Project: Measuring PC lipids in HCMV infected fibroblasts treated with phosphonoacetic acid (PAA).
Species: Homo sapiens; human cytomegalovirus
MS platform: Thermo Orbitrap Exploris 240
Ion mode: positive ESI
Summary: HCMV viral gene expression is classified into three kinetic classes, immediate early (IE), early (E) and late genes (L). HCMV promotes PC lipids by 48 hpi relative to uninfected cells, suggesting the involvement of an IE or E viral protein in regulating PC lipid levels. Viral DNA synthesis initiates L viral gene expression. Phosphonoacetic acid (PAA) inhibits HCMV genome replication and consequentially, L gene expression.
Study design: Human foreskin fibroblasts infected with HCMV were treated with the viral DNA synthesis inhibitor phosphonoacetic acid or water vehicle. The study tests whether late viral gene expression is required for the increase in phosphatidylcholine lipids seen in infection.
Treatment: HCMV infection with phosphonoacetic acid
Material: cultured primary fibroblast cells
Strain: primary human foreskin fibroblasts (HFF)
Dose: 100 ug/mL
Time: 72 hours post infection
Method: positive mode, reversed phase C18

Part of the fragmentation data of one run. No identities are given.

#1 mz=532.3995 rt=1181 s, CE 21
abundant, >30%: 142.123 | less abundant, 5-30%: 396.781; 409.056; 530.147

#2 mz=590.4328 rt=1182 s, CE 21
abundant, >30%: 102.128 | less abundant, 5-30%: 203.970; 223.125; 295.970; 590.425

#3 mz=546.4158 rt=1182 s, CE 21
abundant, >30%: 156.138; 196.995 | less abundant, 5-30%: 135.887; 374.153

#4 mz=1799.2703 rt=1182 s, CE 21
abundant, >30%: 158.856; 168.649; 173.656; 199.500; 202.315; 208.958; 270.822; 347.943; 438.402; 850.493; 977.551

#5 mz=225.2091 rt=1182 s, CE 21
abundant, >30%: 100.112; 102.128 | less abundant, 5-30%: 66.897; 88.112

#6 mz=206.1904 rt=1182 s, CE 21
abundant, >30%: 206.190 | less abundant, 5-30%: 124.923; 125.107 | low abundance, <5%: 48.979; 70.944; 75.888

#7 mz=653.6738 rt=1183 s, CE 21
abundant, >30%: 88.112 | less abundant, 5-30%: 89.116; 158.965; 392.470; 653.676

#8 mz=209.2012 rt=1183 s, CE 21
abundant, >30%: 209.201 | low abundance, <5%: 149.023; 167.034

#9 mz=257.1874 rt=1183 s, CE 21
abundant, >30%: 257.188 | low abundance, <5%: 65.045; 105.064; 134.005; 195.013; 196.005

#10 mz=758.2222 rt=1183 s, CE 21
abundant, >30%: 758.221 | less abundant, 5-30%: 149.045; 221.084; 281.051; 299.062; 341.018; 355.071; 359.029; 415.037; 429.088; 503.107 | low abundance, <5%: 90.996; 184.074; 202.090; 209.210; 239.095; 612.889; 737.337

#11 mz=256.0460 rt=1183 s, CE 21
abundant, >30%: 194.009; 256.046 | less abundant, 5-30%: 125.107

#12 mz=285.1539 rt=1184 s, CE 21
abundant, >30%: 116.966; 159.013; 201.060; 241.091; 243.107; 285.154 | less abundant, 5-30%: 75.873; 111.006; 243.932

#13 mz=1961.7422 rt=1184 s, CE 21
abundant, >30%: 203.085 | less abundant, 5-30%: 189.634; 219.626; 448.168; 501.895

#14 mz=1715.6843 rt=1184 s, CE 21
abundant, >30%: 168.264; 360.182; 363.295; 547.994; 614.736; 861.777; 994.099; 999.791; 1197.780

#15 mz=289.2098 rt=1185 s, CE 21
abundant, >30%: 88.112 | less abundant, 5-30%: 52.072; 64.972; 66.083; 206.145; 239.006; 284.796

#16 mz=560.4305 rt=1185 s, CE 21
abundant, >30%: 81.878; 158.965; 170.153; 232.744; 275.930; 397.422

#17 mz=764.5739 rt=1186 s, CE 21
abundant, >30%: 102.128; 764.574

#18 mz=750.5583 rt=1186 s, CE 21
abundant, >30%: 88.112; 750.558

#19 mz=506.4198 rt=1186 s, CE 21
abundant, >30%: 58.065; 79.939; 88.112; 116.107; 202.090; 206.918; 438.303

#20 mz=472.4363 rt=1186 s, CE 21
abundant, >30%: 98.867; 102.128; 168.932; 238.744; 313.075

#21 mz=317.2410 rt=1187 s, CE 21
abundant, >30%: 102.128 | less abundant, 5-30%: 201.047; 209.817

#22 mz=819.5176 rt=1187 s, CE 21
abundant, >30%: 156.175; 158.964; 202.090; 815.379

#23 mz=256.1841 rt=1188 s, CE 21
abundant, >30%: 256.184 | low abundance, <5%: 125.107; 194.009

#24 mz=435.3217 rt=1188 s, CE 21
abundant, >30%: 176.000; 435.326 | less abundant, 5-30%: 124.060; 254.899; 322.678; 330.198; 421.011; 423.210

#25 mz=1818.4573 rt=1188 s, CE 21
abundant, >30%: 183.647; 423.078; 504.858; 549.936; 561.770; 579.165; 660.968; 789.094; 931.602; 1292.835

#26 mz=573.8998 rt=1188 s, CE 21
abundant, >30%: 102.128; 169.791; 175.075; 198.962; 253.291; 262.211; 402.211

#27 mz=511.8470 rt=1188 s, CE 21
abundant, >30%: 77.914; 127.144; 133.086; 152.909; 269.306; 319.261; 348.915; 374.409; 382.996; 406.794

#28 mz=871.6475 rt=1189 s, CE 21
abundant, >30%: 209.201 | less abundant, 5-30%: 190.433; 199.357; 227.444; 362.493

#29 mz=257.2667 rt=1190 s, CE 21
abundant, >30%: 257.267 | low abundance, <5%: 62.022; 152.070; 195.013; 196.005; 198.256

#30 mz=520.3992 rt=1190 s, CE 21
abundant, >30%: 64.882; 65.759; 70.327; 93.496; 97.505; 124.194; 192.259; 218.548; 232.784; 256.679; 361.622; 514.945
